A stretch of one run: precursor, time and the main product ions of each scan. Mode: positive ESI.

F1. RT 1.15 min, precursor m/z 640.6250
HIGH, over 30%	527.268 214.085 196.090
MID, 5 to 30%	623.357 612.265 528.214 428.217 427.184 215.065 197.116

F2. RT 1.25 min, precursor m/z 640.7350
HIGH, over 30%	527.260 214.113 196.076
MID, 5 to 30%	612.440 612.245 528.238 445.107 427.183 197.084 186.072

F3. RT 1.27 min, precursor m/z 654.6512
HIGH, over 30%	542.237 541.270 441.247 214.066 210.134 196.109
MID, 5 to 30%	528.225 527.254 427.198 228.177

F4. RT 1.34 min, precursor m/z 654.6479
HIGH, over 30%	541.245 228.092 214.081 210.114 196.115
MID, 5 to 30%	626.270 527.205 441.237 427.234 211.112

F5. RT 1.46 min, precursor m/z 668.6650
HIGH, over 30%	541.244 228.098 210.089
MID, 5 to 30%	640.394 556.258 441.339 215.157 214.123 211.134 196.136

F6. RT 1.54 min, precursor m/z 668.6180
HIGH, over 30%	210.124
MID, 5 to 30%	651.363 621.970 607.138 542.304 541.288 455.243 228.197 214.064 196.148

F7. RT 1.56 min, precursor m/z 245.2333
HIGH, over 30%	227.066 225.064 217.073 186.188 183.051 120.107
MID, 5 to 30%	227.901 215.004 187.960 144.078

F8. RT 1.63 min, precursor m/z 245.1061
HIGH, over 30%	217.060 186.210 120.100
MID, 5 to 30%	228.156 227.963 227.133 225.108 215.164 183.088 135.008

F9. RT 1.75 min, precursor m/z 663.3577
HIGH, over 30%	608.275 607.308 552.279 551.262 549.234 495.219 336.084
MID, 5 to 30%	607.923 550.218 496.261

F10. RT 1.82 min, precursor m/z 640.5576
HIGH, over 30%	214.077 196.096
MID, 5 to 30%	622.043 612.285 528.157 527.244 454.897 427.244 197.127 185.999

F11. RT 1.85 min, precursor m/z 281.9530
HIGH, over 30%	265.216 247.191 180.021
MID, 5 to 30%	263.207 245.107 181.044 152.983 135.089 121.100 109.059

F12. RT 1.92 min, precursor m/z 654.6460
HIGH, over 30%	626.211 541.241 441.201 214.093 210.129 196.081
MID, 5 to 30%	527.163 427.222 314.138 228.080

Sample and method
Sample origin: Fungi
MS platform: amaZon X
Preparation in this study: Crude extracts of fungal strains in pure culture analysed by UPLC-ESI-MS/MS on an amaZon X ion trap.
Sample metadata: material: crude extract of pure fungal culture; method: UPLC-ESI-MS/MS, amaZon X; setting: root endosphere isolate
Project: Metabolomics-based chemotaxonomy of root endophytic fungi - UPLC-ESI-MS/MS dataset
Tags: Endophytes, Fungi
MassIVE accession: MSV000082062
